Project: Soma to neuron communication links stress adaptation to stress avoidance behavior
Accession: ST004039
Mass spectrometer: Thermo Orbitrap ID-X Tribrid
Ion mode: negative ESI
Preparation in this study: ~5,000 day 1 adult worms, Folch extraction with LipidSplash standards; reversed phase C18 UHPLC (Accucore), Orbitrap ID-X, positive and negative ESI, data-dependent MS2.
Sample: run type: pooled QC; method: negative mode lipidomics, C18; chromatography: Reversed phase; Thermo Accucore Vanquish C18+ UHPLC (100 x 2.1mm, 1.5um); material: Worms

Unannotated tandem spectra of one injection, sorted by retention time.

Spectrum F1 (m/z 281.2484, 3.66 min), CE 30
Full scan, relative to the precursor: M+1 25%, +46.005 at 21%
mz,intensity
59.299,1
281.249,100

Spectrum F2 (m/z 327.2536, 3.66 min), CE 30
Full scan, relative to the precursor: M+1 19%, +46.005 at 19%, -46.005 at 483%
mz,intensity
59.014,23
96.007,7
309.245,22
327.251,100

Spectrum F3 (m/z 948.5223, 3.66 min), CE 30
mz,intensity
117.878,39
122.985,42
142.092,36
153.056,35
267.232,57
269.249,67
281.249,43
301.219,100

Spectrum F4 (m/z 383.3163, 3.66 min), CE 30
mz,intensity
59.014,19
203.181,5
257.228,23
301.217,100
339.233,8

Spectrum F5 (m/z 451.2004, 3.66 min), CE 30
mz,intensity
50.994,58
59.014,97
219.052,90
407.352,100
433.173,91
436.795,63

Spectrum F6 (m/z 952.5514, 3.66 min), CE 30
mz,intensity
126.900,68
171.009,82
219.216,68
303.233,100
419.030,72

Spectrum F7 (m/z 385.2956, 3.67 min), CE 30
mz,intensity
50.221,45
59.014,97
86.475,35
181.228,38
385.298,100

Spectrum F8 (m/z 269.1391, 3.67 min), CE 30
mz,intensity
225.224,100

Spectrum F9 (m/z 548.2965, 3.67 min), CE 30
mz,intensity
59.038,23
61.988,35
82.962,17
269.249,94
466.296,100
466.368,21

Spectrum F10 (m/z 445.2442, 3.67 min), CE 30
mz,intensity
59.006,29
59.014,100
160.040,30
301.217,58
417.111,28

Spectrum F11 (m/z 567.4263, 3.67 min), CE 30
mz,intensity
73.030,26
127.919,23
269.250,100
284.975,99
328.864,20
494.324,76

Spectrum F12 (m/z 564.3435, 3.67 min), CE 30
mz,intensity
115.040,15
269.249,5
494.259,3
564.344,100

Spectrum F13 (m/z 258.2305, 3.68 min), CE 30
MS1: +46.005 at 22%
mz,intensity
59.014,56
87.009,100
113.060,37

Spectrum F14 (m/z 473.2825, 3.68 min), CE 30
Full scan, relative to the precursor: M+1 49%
mz,intensity
59.014,11
87.009,4
130.987,3
473.282,100

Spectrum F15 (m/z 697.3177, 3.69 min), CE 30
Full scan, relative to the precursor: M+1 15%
mz,intensity
85.045,95
94.039,97
119.466,100

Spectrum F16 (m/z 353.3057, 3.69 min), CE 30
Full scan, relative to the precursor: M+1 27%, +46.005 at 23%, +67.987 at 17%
mz,intensity
95.922,9
101.136,8
311.256,9
353.311,100

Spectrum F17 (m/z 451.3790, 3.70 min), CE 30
mz,intensity
59.014,25
125.059,11
291.092,19
407.352,26
420.978,13
438.376,11
451.386,100

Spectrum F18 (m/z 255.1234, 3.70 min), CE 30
mz,intensity
87.008,96
255.124,100

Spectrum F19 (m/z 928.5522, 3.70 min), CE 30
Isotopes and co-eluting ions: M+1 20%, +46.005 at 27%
mz,intensity
168.044,21
277.218,23
279.234,60
281.248,100
365.197,36
854.519,50

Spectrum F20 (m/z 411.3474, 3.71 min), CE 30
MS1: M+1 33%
mz,intensity
59.014,12
195.006,4
242.139,5
347.871,4
353.271,5
393.337,15
411.352,100

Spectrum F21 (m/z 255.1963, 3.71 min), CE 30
mz,intensity
255.123,1
255.163,1
255.198,7
255.233,100
255.259,2

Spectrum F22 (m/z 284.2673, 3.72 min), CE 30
mz,intensity
59.014,13
116.866,9
284.269,100

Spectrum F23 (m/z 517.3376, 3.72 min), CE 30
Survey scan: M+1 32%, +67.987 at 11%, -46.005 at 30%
mz,intensity
59.014,100
122.094,9
235.977,9
252.282,10

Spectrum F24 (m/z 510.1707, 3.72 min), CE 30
mz,intensity
82.925,12
96.927,13
205.981,16
257.055,15
426.078,30
494.140,100
510.171,27

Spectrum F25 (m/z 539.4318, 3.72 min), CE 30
mz,intensity
59.014,100
68.891,50
195.114,53
206.129,47

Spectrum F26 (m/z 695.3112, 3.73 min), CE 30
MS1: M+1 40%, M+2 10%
mz,intensity
78.959,1
205.160,1
427.191,1
653.301,3
695.312,100

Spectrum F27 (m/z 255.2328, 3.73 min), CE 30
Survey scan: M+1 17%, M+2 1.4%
mz,intensity
87.009,1
255.233,100

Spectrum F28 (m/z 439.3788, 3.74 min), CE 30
mz,intensity
59.013,12
73.030,10
95.861,9
103.038,11
192.040,9
315.338,11
379.324,14
381.339,27
393.847,12
395.297,27
439.385,100

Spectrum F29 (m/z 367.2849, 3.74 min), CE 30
mz,intensity
256.070,100

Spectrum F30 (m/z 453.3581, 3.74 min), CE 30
mz,intensity
59.014,47
188.790,23
453.354,100

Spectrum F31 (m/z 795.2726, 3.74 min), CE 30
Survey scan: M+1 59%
mz,intensity
100.934,100
158.975,60
185.082,10
281.249,13
740.712,8

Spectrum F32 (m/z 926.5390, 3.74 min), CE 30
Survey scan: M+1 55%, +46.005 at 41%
mz,intensity
152.997,29
279.234,100
281.251,47
393.199,25
405.165,22
910.202,23

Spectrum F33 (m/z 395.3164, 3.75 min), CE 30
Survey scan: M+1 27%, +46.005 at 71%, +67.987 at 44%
mz,intensity
59.014,21
71.905,19
146.126,20
190.002,19
229.079,19
395.311,100

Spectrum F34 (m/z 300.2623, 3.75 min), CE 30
mz,intensity
59.014,26
87.009,28
133.964,15
257.228,23
283.994,16
300.262,100

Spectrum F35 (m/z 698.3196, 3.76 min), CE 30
mz,intensity
74.346,6
77.592,6
86.429,6
106.680,5
212.400,5
698.320,100

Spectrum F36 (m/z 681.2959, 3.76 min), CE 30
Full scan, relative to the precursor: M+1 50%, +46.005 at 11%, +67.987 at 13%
mz,intensity
103.040,96
171.796,22
295.268,24
409.220,26
410.245,22
450.378,22
653.294,67
681.299,100

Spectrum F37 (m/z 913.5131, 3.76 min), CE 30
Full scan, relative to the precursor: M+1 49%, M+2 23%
mz,intensity
277.217,100
278.221,7

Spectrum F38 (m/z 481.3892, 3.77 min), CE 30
mz,intensity
59.014,100
125.030,83
165.079,76

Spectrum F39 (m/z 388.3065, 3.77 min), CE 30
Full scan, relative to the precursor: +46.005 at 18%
mz,intensity
59.014,100
67.526,17
71.643,17
107.155,17
148.298,17
188.633,16
294.652,17
328.286,37
331.313,16

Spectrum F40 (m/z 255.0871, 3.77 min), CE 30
mz,intensity
255.161,1
255.199,5
255.233,100
